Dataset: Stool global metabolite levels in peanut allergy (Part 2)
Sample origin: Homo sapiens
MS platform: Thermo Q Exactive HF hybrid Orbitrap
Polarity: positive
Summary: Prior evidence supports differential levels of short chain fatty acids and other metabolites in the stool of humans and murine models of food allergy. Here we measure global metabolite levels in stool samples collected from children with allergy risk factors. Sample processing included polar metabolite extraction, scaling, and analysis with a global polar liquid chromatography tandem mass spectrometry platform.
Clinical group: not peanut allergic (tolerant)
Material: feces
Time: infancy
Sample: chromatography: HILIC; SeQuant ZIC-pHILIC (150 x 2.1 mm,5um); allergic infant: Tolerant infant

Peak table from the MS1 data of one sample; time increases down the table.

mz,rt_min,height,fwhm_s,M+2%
218.1390,4.39,1.7e5,17,-
425.2375,4.39,1.6e5,11,-
325.1773,4.39,1.3e5,16,-
288.1910,4.41,4.0e5,67,-
206.0845,4.41,3.5e5,21,-
318.2036,4.41,3.0e5,54,-
270.1647,4.41,2.4e5,15,-
254.1147,4.41,2.3e5,7,-
90.0919,4.41,1.9e5,27,-
86.0970,4.41,1.9e5,20,-
232.1551,4.41,1.8e5,27,-
534.2952,4.41,1.7e5,21,-
72.0815,4.41,1.7e5,18,-
74.0971,4.41,1.7e5,21,-
236.0914,4.41,1.5e5,7,-
170.0813,4.41,1.4e5,34,-
207.1132,4.41,1.4e5,18,-
186.0764,4.41,1.4e5,14,-
226.1273,4.41,1.3e5,15,-
260.1492,4.41,1.2e5,14,-
358.2083,4.44,8.2e5,31,-
245.1494,4.44,4.8e5,56,-
239.1391,4.44,4.3e5,30,-
234.1343,4.44,4.0e5,32,-
490.2785,4.44,3.8e5,18,-
194.0813,4.44,3.6e5,27,-
174.0552,4.44,3.5e5,46,-
245.0959,4.44,3.4e5,20,-
276.1431,4.44,2.2e5,17,-
270.1633,4.44,2.2e5,28,-
233.1039,4.44,2.0e5,10,-
76.0764,4.44,2.0e5,17,-
232.1190,4.44,1.8e5,12,-
637.4406,4.44,1.8e5,19,-
213.0988,4.44,1.7e5,11,-
202.1073,4.44,1.7e5,29,-
191.0455,4.44,1.6e5,11,-
197.0923,4.44,1.5e5,26,-
246.1330,4.44,1.5e5,9,-
266.1245,4.44,1.4e5,10,-
270.1449,4.44,1.4e5,10,-
175.1160,4.44,1.4e5,22,-
475.2483,4.44,1.4e5,17,-
257.1492,4.44,1.3e5,8,-
237.1341,4.44,1.2e5,10,-
229.1442,4.46,4.4e5,12,-
155.0818,4.46,2.6e5,11,-
140.0346,4.46,2.2e5,12,-
163.1331,4.46,2.2e5,17,-
277.1173,4.46,1.9e5,22,-
172.1084,4.46,1.4e5,7,-
157.0610,4.46,1.2e5,11,-
110.0713,4.48,5.6e5,7,-
488.2603,4.48,4.1e5,9,-
643.4102,4.48,3.3e5,10,-
247.1102,4.48,3.1e5,18,-
267.1326,4.48,2.3e5,17,-
127.0870,4.48,1.8e5,14,-
224.1276,4.48,1.6e5,16,-
609.3257,4.48,1.6e5,35,-
266.1508,4.48,1.6e5,22,-
326.2056,4.48,1.5e5,10,-
245.1122,4.48,1.4e5,12,-
247.1186,4.48,1.4e5,6,-
207.1588,4.48,1.3e5,13,-
204.1235,4.51,4.6e5,22,-
127.0504,4.51,3.9e5,14,-
231.1346,4.51,3.6e5,30,-
643.4036,4.51,3.6e5,13,-
269.1756,4.51,2.7e5,19,-
560.3100,4.51,2.4e5,6,-
560.3045,4.51,1.9e5,13,-
244.1179,4.51,1.8e5,7,-
235.1709,4.53,3.3e5,9,-
226.1079,4.53,2.9e5,15,-
261.1452,4.53,2.6e5,38,-
309.1806,4.53,2.2e5,9,-
354.2844,4.53,2.1e5,60,-
223.1079,4.53,2.0e5,10,-
238.1066,4.53,2.0e5,6,-
72.0451,4.53,1.8e5,13,-
240.1335,4.56,3.3e5,32,-
234.1345,4.56,3.0e5,23,-
200.1113,4.56,2.7e5,10,-
272.1645,4.56,2.6e5,12,-
86.0969,4.56,1.9e5,15,-
244.0975,4.56,1.8e5,17,-
234.9877,4.58,4.4e5,7,-
88.0762,4.58,3.6e5,17,-
318.2010,4.58,3.2e5,7,-
488.2631,4.58,3.1e5,8,-
254.1127,4.58,2.9e5,17,-
235.0622,4.58,2.4e5,15,-
253.1282,4.58,2.2e5,9,-
557.2717,4.58,2.0e5,17,-
211.1332,4.58,1.9e5,11,-
230.1588,4.61,5.0e5,10,-
234.2677,4.61,4.9e5,9,-
154.0976,4.61,4.7e5,4,-
235.9752,4.61,4.5e5,10,-
